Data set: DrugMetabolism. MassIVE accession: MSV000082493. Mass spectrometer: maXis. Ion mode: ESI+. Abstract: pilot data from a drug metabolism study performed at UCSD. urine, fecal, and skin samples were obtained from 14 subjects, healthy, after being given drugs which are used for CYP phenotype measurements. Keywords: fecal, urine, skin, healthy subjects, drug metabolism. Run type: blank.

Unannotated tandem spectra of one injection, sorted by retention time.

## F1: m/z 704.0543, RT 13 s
Mass  Relative (%)
643.931  5
644.010  100
645.012  13
646.016  5

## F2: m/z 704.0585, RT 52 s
Mass  Relative (%)
644.008  100
645.016  10

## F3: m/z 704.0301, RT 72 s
Mass  Relative (%)
643.950  11
644.010  100
645.015  17

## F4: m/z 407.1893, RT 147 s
Mass  Relative (%)
133.971  7
136.916  14
284.932  13
292.140  9
292.898  6
339.219  9
341.231  10
349.177  7
350.186  16
359.239  11
361.990  8
365.138  5
405.258  20
407.188  100

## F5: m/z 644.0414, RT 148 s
Mass  Relative (%)
302.973  50
308.974  54
314.991  100
398.824  58
410.815  71
452.978  37
505.592  100
511.004  44
522.802  50
524.948  69
554.911  44
560.891  56
566.422  67
566.807  33
567.437  46
584.198  46
590.986  37
635.995  60

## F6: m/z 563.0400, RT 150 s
Mass  Relative (%)
101.057  4
199.963  4
271.028  5
293.013  100
293.986  6
294.016  18
295.011  12
317.009  4
368.993  6
457.963  5

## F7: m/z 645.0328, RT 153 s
Mass  Relative (%)
192.956  49
203.064  59
244.878  37
273.005  47
284.934  47
369.155  31
378.847  47
428.910  44
429.830  56
456.762  41
477.981  44
550.863  31
553.696  36
567.942  100
600.968  44
622.015  53
642.390  27

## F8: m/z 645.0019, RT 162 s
Mass  Relative (%)
393.024  58
394.829  32
409.233  49
420.011  67
429.792  40
440.859  40
446.927  31
478.839  36
492.822  53
497.815  46
514.969  29
525.891  32
550.835  42
578.746  36
616.980  24
622.038  33
643.315  100

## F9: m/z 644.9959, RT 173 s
Mass  Relative (%)
80.952  100
177.031  36
237.036  53
312.977  56
350.850  80
352.882  53
407.022  53
416.220  64
430.856  87
438.899  49
450.011  62
484.915  38
500.864  42
515.140  56
546.953  64
585.757  44
599.868  80

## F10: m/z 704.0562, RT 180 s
Mass  Relative (%)
143.053  5
182.957  7
405.000  7
412.965  6
491.867  5
496.832  8
503.013  7
516.892  11
535.870  6
546.956  6
602.016  8
606.843  6
618.844  7
619.848  5
620.841  7
624.038  6
643.047  5
643.950  6
644.010  100
645.015  21

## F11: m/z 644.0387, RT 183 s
Mass  Relative (%)
135.002  100
137.054  88
172.029  88
186.943  68
368.902  65
386.964  50
420.777  91
422.893  71
476.220  47
506.763  68
536.861  76
542.012  79
548.727  65
566.122  79
567.073  50
582.987  97
586.792  76
641.494  88
641.954  47

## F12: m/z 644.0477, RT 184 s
Mass  Relative (%)
194.078  73
235.060  85
288.885  59
364.973  85
404.971  51
414.851  100
446.753  71
474.821  51
481.029  51
498.720  78
516.117  41
522.799  54
522.976  56
530.864  49
541.917  71
556.881  41
572.830  59
576.770  61
581.940  93
582.977  54
596.827  39
600.029  49
639.043  44

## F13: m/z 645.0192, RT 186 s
Mass  Relative (%)
135.004  57
148.986  51
255.097  73
280.113  45
296.839  49
298.889  49
366.932  35
408.770  37
413.166  49
436.969  51
450.839  39
452.125  51
468.918  55
484.977  65
506.992  41
514.897  33
529.005  78
544.681  45
544.920  59
590.997  65
624.945  100

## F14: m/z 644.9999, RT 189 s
Mass  Relative (%)
80.947  32
140.071  25
178.984  58
186.945  38
324.930  21
382.887  37
454.977  43
478.734  21
494.891  54
524.911  29
532.913  32
544.900  34
554.971  50
566.831  46
591.140  64
618.984  43
645.008  100

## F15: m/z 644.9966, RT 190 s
Mass  Relative (%)
226.956  44
428.830  39
432.911  40
433.964  39
443.825  40
450.810  50
466.293  39
472.933  45
486.982  32
490.793  37
502.838  42
527.063  53
539.822  40
540.828  100
557.734  40
575.086  42
599.933  37
641.564  66

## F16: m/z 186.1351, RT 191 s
Mass  Relative (%)
75.027  12
90.046  11
96.016  6
107.053  10
116.944  7
120.047  7
127.092  21
128.094  10
145.102  50
163.114  100
163.941  9
180.966  5
181.129  12
186.138  16

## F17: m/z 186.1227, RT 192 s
Mass  Relative (%)
75.026  17
76.029  9
107.051  7
121.067  5
126.962  9
127.094  12
128.099  6
135.082  9
144.992  6
145.105  36
147.098  9
163.000  8
163.114  100
164.116  6
181.125  17
182.132  9

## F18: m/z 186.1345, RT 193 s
Mass  Relative (%)
77.005  9
93.032  10
96.018  20
107.052  14
127.074  8
127.094  43
128.951  12
145.104  26
163.095  10
163.117  100
164.121  12
186.132  26

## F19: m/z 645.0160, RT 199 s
Mass  Relative (%)
226.953  71
300.917  57
364.760  40
378.894  60
386.979  79
392.884  64
448.843  55
456.828  48
487.065  40
497.863  95
501.855  52
529.002  69
535.725  38
571.027  81
586.883  74
608.908  79
636.283  79
645.014  100

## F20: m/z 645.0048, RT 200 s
Mass  Relative (%)
83.021  62
140.070  41
153.132  56
288.921  82
310.840  51
344.871  82
354.951  44
384.931  41
406.894  77
414.001  79
414.972  44
428.842  74
434.789  69
436.963  79
450.819  100
454.140  41
470.991  46
476.958  79
476.996  46
478.914  69
498.663  82
501.140  72
502.899  54
512.996  74
526.965  49
537.151  54
542.123  54
553.756  59
562.847  56
586.811  64
600.879  46
614.921  72

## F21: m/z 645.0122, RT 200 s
Mass  Relative (%)
160.908  26
273.002  32
314.283  24
326.891  28
388.978  33
390.889  61
403.097  24
410.898  44
420.338  35
433.994  38
484.769  58
488.918  53
490.745  28
492.764  54
495.674  26
518.858  47
522.837  51
526.897  42
540.017  28
542.872  36
560.008  36
565.065  43
582.219  46
584.922  29
599.047  25
600.893  28
604.936  24
624.041  51
637.070  50
645.020  100

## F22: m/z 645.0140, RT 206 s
Mass  Relative (%)
80.952  44
232.996  41
281.010  61
316.940  39
368.891  26
374.882  100
414.889  28
439.097  36
454.861  54
477.053  30
480.838  33
486.740  34
507.982  54
516.812  41
530.107  44
546.886  44
547.878  26
570.976  33
572.214  57
579.038  38
621.062  41
643.328  54
645.022  72

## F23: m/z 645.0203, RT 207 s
Mass  Relative (%)
98.960  41
250.896  40
260.901  37
304.905  24
307.118  39
396.995  30
444.849  46
475.980  38
480.853  43
506.928  22
520.893  22
537.899  51
545.050  27
550.904  29
564.180  24
566.797  23
580.834  22
586.969  35
597.940  48
645.013  100

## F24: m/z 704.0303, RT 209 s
Mass  Relative (%)
80.947  5
82.945  5
129.104  6
142.933  7
252.845  7
258.983  5
435.846  7
442.905  6
471.942  8
507.803  12
522.746  9
531.821  6
544.831  9
554.829  8
560.682  5
568.149  4
580.775  5
618.964  5
636.649  4
638.814  4
644.010  100
645.018  16
645.074  8
656.038  6
671.200  6
701.508  5

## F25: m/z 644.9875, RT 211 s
Mass  Relative (%)
159.112  53
186.060  97
230.945  92
250.918  95
392.838  50
398.807  100
439.814  84
520.940  76
526.889  84
531.991  45
544.919  87
577.831  53
581.941  71
605.013  45
616.749  71
626.990  58

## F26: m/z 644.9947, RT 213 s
Mass  Relative (%)
80.948  81
83.020  86
220.875  52
239.148  79
293.113  83
353.001  60
398.990  93
435.251  62
448.804  71
449.816  48
450.267  62
457.031  52
466.914  60
517.980  45
525.159  71
526.977  67
540.963  100
566.805  40
566.910  48
584.017  71
602.929  57
610.311  64
643.177  60

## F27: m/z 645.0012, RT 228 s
Mass  Relative (%)
248.974  71
278.840  78
322.746  41
337.195  78
384.883  61
392.811  68
401.058  100
411.952  46
444.912  41
453.180  61
470.660  44
494.717  44
509.504  39
514.778  56
583.083  76
600.688  73
610.202  54
619.344  59
643.044  63

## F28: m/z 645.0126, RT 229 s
Mass  Relative (%)
166.067  44
268.977  27
328.867  26
330.204  43
347.173  48
350.797  45
372.969  31
388.806  38
392.883  35
422.901  23
430.943  23
438.009  38
488.941  45
529.031  40
558.909  39
582.790  43
641.355  34
645.009  100

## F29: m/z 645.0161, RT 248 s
Mass  Relative (%)
120.985  19
150.060  40
278.229  35
286.936  17
329.054  23
354.861  15
424.152  20
433.842  31
453.858  15
500.761  35
500.917  30
526.728  31
527.086  21
540.023  26
544.672  16
548.848  20
558.988  15
587.788  24
599.819  17
611.976  22
637.094  30
642.932  19
645.017  100

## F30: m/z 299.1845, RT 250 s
Mass  Relative (%)
80.951  9
123.077  8
126.029  11
137.129  6
156.949  7
207.883  10
228.172  5
247.119  10
253.179  5
254.180  4
261.149  9
299.182  100

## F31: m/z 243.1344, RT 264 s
Mass  Relative (%)
124.090  4
160.986  5
186.008  8
206.906  6
220.053  4
238.033  7
243.135  100

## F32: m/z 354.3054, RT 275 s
Mass  Relative (%)
95.088  10
103.078  11
125.034  11
157.104  11
221.152  8
226.928  10
280.998  9
286.251  7
290.877  6
293.113  10
295.171  5
313.286  21
318.306  13
330.885  10
331.301  100
332.300  22
333.174  11
349.299  11
352.309  9

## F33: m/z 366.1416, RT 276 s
Mass  Relative (%)
175.032  28
203.009  24
229.910  30
267.132  30
302.186  33
336.893  29
338.894  57
353.213  32
366.139  100

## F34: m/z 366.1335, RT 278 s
Mass  Relative (%)
119.922  27
209.150  38
243.084  29
247.010  29
254.923  41
264.915  29
325.147  33
349.179  36
364.283  29
366.137  100

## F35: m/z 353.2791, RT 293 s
Mass  Relative (%)
77.007  18
80.947  21
82.946  7
89.041  9
99.010  10
111.117  9
113.081  8
117.075  20
126.137  9
221.152  6
221.225  6
230.141  6
231.149  5
253.288  7
271.126  7
293.203  4
312.236  10
313.298  33
315.171  5
329.183  6
331.241  6
331.309  100
332.311  13
349.315  8

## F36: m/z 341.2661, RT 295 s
Mass  Relative (%)
101.071  15
155.106  9
171.993  7
219.110  5
233.919  7
282.911  7
283.265  7
284.810  10
341.269  100

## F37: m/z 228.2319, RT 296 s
Mass  Relative (%)
89.949  5
117.962  7
149.092  8
162.992  10
184.862  12
228.232  100

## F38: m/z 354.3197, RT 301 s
Mass  Relative (%)
75.028  23
76.992  5
77.006  28
99.064  14
101.041  6
117.076  6
131.089  4
141.109  7
147.079  9
152.985  5
155.175  8
163.117  5
182.892  6
201.161  7
219.267  5
243.208  7
258.001  5
258.787  7
269.930  5
295.251  7
313.293  12
314.293  16
331.263  5
331.303  100
332.305  28
333.298  11
337.318  5
352.251  5
354.318  14

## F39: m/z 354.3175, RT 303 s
Mass  Relative (%)
77.007  12
79.023  5
83.086  5
99.061  9
99.120  6
108.053  5
111.115  6
113.079  9
114.076  6
115.058  6
121.069  6
125.124  5
131.089  6
144.052  6
147.082  7
148.088  6
159.121  6
200.867  4
226.881  4
226.944  4
239.185  9
295.273  5
296.291  6
313.292  15
314.296  5
316.292  5
322.067  6
323.265  5
331.300  100
332.305  21
333.316  5
335.339  6
354.317  40

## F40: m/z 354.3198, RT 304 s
Mass  Relative (%)
75.026  9
77.007  16
81.069  5
95.014  6
95.088  7
99.063  11
113.078  4
131.090  9
135.077  5
147.070  6
147.085  6
163.004  8
163.118  11
201.125  5
231.147  4
282.280  6
283.934  4
285.173  5
295.272  7
313.292  32
314.303  16
331.249  5
331.299  100
332.274  10
332.304  24
335.286  4
349.311  12
350.331  6
352.379  7
354.316  41
